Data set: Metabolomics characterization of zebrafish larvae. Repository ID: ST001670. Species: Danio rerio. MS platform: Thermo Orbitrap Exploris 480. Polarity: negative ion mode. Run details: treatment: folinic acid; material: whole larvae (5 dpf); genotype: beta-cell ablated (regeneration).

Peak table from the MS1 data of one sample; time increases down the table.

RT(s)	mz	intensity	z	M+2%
335	91.029	1.1e5	-	-
336	868.570	8.6e4	-	-
336	102.010	1.5e5	-	-
336	495.147	1.4e5	-	-
336	286.127	7.6e4	-	-
337	457.134	9.1e4	-	-
337	236.175	6.1e4	-	-
338	189.041	7.0e5	1	-
338	236.095	3.8e5	-	-
338	736.492	1.4e5	-	-
338	300.193	1.2e5	-	-
338	236.104	1.2e5	-	-
338	839.563	1.1e5	1	-
338	274.053	1.1e5	-	-
338	270.040	6.5e4	-	-
338	227.059	6.3e4	-	-
338	265.119	6.1e4	-	-
338	235.987	6.8e4	-	-
338	115.021	6.6e4	-	-
340	116.929	3.3e5	-	-
340	737.496	7.3e4	-	-
340	135.042	7.3e4	-	-
340	410.134	7.0e4	-	-
340	327.114	6.0e4	-	-
340	399.128	5.0e5	-	-
340	304.067	2.2e5	-	-
340	163.039	1.3e5	-	-
340	342.050	6.4e4	-	-
342	91.031	7.4e4	-	-
342	173.047	6.7e5	-	-
342	824.544	3.6e5	-	-
342	838.560	2.1e5	-	-
342	400.132	1.1e5	-	-
342	256.095	1.0e5	-	-
342	826.553	8.6e4	-	-
342	422.114	7.8e4	-	-
342	253.050	6.6e4	-	-
343	164.058	2.2e5	-	-
344	89.028	9.6e4	-	-
346	85.004	6.3e5	-	-
347	202.091	6.1e4	-	-
348	163.046	4.0e5	-	-
348	423.138	1.6e5	-	-
348	397.116	1.1e5	-	-
348	172.044	9.8e4	-	-
348	160.038	7.8e4	-	-
348	159.028	3.3e5	-	-
348	388.112	6.9e4	-	-
350	103.015	1.2e5	-	-
350	157.026	8.2e4	-	-
351	85.004	6.7e5	-	-
351	95.025	2.3e5	-	-
351	198.019	7.1e4	-	-
351	91.031	6.1e4	-	-
352	209.080	5.9e5	-	-
352	293.151	1.1e5	1	-
352	96.020	7.9e4	-	-
353	159.034	1.1e5	-	-
353	208.077	7.9e4	-	-
353	248.060	7.8e4	-	-
353	116.929	3.7e5	-	-
353	172.958	2.8e5	-	-
353	114.031	7.7e4	-	-
354	79.030	4.9e5	-	-
354	95.025	2.7e5	-	-
354	303.130	9.0e4	-	-
354	140.010	7.3e4	-	-
356	116.929	3.7e5	-	-
356	797.544	8.6e4	-	-
356	746.580	7.6e4	-	-
356	265.100	7.2e4	-	-
356	233.097	5.9e4	-	-
357	782.582	9.3e4	1	-
357	666.086	1.1e5	-	-
359	95.025	2.7e5	-	-
359	202.066	6.8e4	-	-
359	158.034	6.6e4	-	-
360	236.043	3.9e5	1	-
361	88.004	4.0e5	-	-
362	88.004	4.2e5	-	-
363	140.986	3.2e5	-	-
363	158.040	1.9e5	-	-
363	202.091	6.4e4	-	-
364	746.513	8.7e4	-	-
364	97.004	7.6e4	-	-
364	225.024	7.6e4	-	-
364	720.498	6.5e4	1	-
365	762.508	5.9e5	1	14
365	251.059	3.2e5	-	-
365	864.575	3.0e5	-	-
365	222.100	1.9e5	-	-
365	254.991	1.6e5	-	-
365	114.031	1.4e5	-	-
365	232.925	1.4e5	-	-
365	304.067	1.2e5	-	-
365	220.084	1.1e5	-	-
365	788.522	9.3e4	-	-
365	196.994	7.1e4	-	-
365	279.135	6.8e4	-	-
365	243.081	6.0e4	-	-
366	182.997	1.2e5	-	-
367	274.112	1.9e5	-	-
367	243.124	8.4e4	-	-
368	99.009	2.6e5	-	-
368	873.576	1.0e5	-	-
368	214.996	9.5e4	-	-
368	199.025	7.8e4	-	-
368	876.576	6.9e4	1	-
369	850.560	5.4e5	1	21
369	238.996	3.6e5	1	35
369	253.012	2.1e5	1	30
369	176.039	1.8e5	-	-
369	271.023	1.5e5	-	-
369	231.088	1.3e5	-	-
369	228.000	1.2e5	1	-
369	741.902	9.3e4	2	-
369	224.056	7.2e4	-	-
369	330.084	6.0e4	-	-
370	139.985	2.9e5	-	-
370	134.895	2.2e5	-	-
370	165.023	1.1e5	-	-
370	292.086	1.0e5	-	-
370	136.892	7.7e4	-	-
370	100.934	6.7e4	-	-
370	840.530	6.1e4	1	-
370	246.992	1.9e5	-	-
370	158.082	1.8e5	-	-
370	229.108	1.7e5	-	-
370	210.044	1.6e5	-	-
370	359.125	1.3e5	-	-
370	231.124	9.4e4	-	-
370	237.044	6.8e4	-	-
371	539.250	1.8e5	1	-
371	212.050	1.6e5	-	-
371	201.088	1.2e5	-	-
371	211.109	9.0e4	-	-
371	200.000	6.0e4	-	-
372	168.060	5.2e5	-	-
372	326.074	4.6e5	-	-
372	286.090	1.9e5	-	-
372	209.104	1.3e5	-	-
372	241.999	1.2e5	-	-
372	316.121	1.1e5	-	-
372	271.082	7.5e4	-	-
372	263.104	7.2e4	-	-
372	162.982	6.3e4	-	-
372	318.029	5.0e5	1	-
372	264.107	4.6e5	-	-
372	205.035	4.5e5	1	-
372	215.997	4.0e5	-	-
372	226.124	3.8e5	-	-
372	95.025	3.4e5	-	-
372	88.040	3.3e5	-	-
372	200.986	3.0e5	-	-
372	537.234	2.9e5	1	-
372	281.099	2.5e5	-	-
372	221.067	2.1e5	-	-
372	457.269	1.9e5	-	-
372	146.082	1.8e5	-	-
372	446.238	1.8e5	-	-
372	404.138	1.8e5	-	-
372	219.101	1.7e5	-	-
372	180.082	1.7e5	-	-
372	353.162	1.7e5	2	-
372	328.056	1.6e5	-	-
372	266.104	1.5e5	-	-
372	321.109	1.5e5	-	-
372	300.040	1.5e5	-	-
372	260.096	1.4e5	-	-
372	364.118	1.4e5	-	-
372	266.009	1.2e5	-	-
372	328.151	9.1e4	-	-
372	339.166	8.8e4	-	-
372	291.126	8.0e4	-	-
372	410.131	7.8e4	-	-
372	217.108	7.4e4	-	-
372	132.868	7.3e4	-	-
372	481.749	6.8e4	-	-
372	107.054	6.3e4	-	-
372	147.066	6.0e4	-	-
373	565.200	5.4e5	1	-
373	295.140	4.8e5	-	-
373	212.023	4.8e5	-	-
373	341.037	4.4e5	-	-
373	284.125	3.8e5	-	-
373	167.079	3.2e5	-	-
373	119.035	3.1e5	-	-
373	251.114	3.0e5	-	-
373	362.084	2.6e5	-	-
373	236.035	2.5e5	-	-
373	244.100	2.4e5	-	-
373	379.172	2.2e5	-	-
373	265.075	2.2e5	-	-
373	207.088	2.1e5	-	-
373	316.043	2.0e5	-	-
373	385.572	2.0e5	-	-
373	150.995	1.9e5	-	-
373	242.187	1.8e5	-	-
373	575.227	1.7e5	-	-
373	237.055	1.5e5	-	-
